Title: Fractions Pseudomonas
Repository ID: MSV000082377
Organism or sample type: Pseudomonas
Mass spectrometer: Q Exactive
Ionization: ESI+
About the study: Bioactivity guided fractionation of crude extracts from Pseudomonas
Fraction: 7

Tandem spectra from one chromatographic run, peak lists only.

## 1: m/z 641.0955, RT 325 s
	265.040 | 100%
	417.057 | 76%
	641.095 | 43%
	208.043 | 31%
	230.024 | 29%
	418.065 | 29%
	298.020 | 28%
	623.084 | 24%
	121.028 | 16%
	209.046 | 15%
	227.025 | 14%
	190.032 | 8%
	224.020 | 7%
	228.009 | 6%
	226.053 | 5%
	416.051 | 5%
	296.060 | 5%
	282.001 | 5%
	433.087 | 4%

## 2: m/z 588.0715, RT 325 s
	381.036 | 100%
	382.044 | 94%
	208.043 | 59%
	234.004 | 49%
	235.012 | 29%
	137.005 | 27%
	230.027 | 15%
	261.999 | 14%
	191.040 | 11%
	588.072 | 10%
	202.032 | 9%
	115.975 | 7%
	120.044 | 5%

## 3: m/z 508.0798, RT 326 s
	301.044 | 100%
	230.025 | 90%
	100.021 | 16%
	208.042 | 9%
	243.986 | 7%
	508.075 | 5%
	190.032 | 4%
	465.198 | 4%
	101.088 | 4%

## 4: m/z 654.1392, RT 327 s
	208.043 | 100%
	415.078 | 30%
	137.006 | 17%
	178.032 | 5%
	190.031 | 4%
	222.058 | 4%

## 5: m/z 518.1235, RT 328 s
	100.021 | 100%
	279.062 | 43%
	208.043 | 14%
	180.048 | 10%
	190.032 | 4%
	219.059 | 4%
	137.005 | 4%

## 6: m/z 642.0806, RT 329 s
	228.009 | 100%
	230.024 | 29%
	435.044 | 12%
	434.956 | 7%
	642.073 | 5%
	208.042 | 5%

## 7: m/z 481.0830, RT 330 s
	175.086 | 100%
	190.032 | 85%
	221.074 | 54%
	261.014 | 44%
	234.004 | 43%
	481.078 | 28%
	114.967 | 20%
	187.086 | 7%
	228.036 | 5%
	120.044 | 5%
	177.100 | 5%
	287.759 | 4%

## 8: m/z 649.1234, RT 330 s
	205.043 | 100%
	208.043 | 77%
	206.027 | 54%
	393.060 | 32%
	410.062 | 22%
	190.032 | 21%
	394.068 | 19%
	137.005 | 17%
	217.043 | 16%
	178.032 | 15%
	191.040 | 13%
	274.021 | 9%
	599.087 | 7%
	392.052 | 6%
	259.054 | 5%
	395.051 | 5%
	446.061 | 5%

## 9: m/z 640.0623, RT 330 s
	228.009 | 100%
	640.061 | 97%
	230.024 | 13%
	208.043 | 7%
	340.844 | 6%
	553.106 | 6%
	488.265 | 5%
	202.861 | 5%
	315.030 | 5%
	163.134 | 5%

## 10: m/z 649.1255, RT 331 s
	205.043 | 100%
	208.043 | 66%
	206.027 | 51%
	190.032 | 24%
	137.005 | 24%
	393.060 | 24%
	410.063 | 21%
	217.043 | 20%
	394.069 | 18%
	178.032 | 10%
	191.040 | 5%
	395.053 | 5%
	274.023 | 5%

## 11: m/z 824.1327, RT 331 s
	394.067 | 100%
	190.032 | 79%
	208.043 | 22%
	137.005 | 7%

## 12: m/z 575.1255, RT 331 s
	100.021 | 100%
	354.046 | 95%
	279.062 | 46%
	291.060 | 40%
	190.032 | 34%
	218.048 | 21%
	175.086 | 21%
	219.058 | 21%
	126.037 | 18%
	180.048 | 16%
	390.046 | 15%
	557.120 | 13%
	221.074 | 12%
	160.025 | 9%
	191.067 | 8%
	380.093 | 6%
	339.064 | 6%
	271.008 | 5%
	378.070 | 5%
	178.031 | 4%
	293.076 | 4%
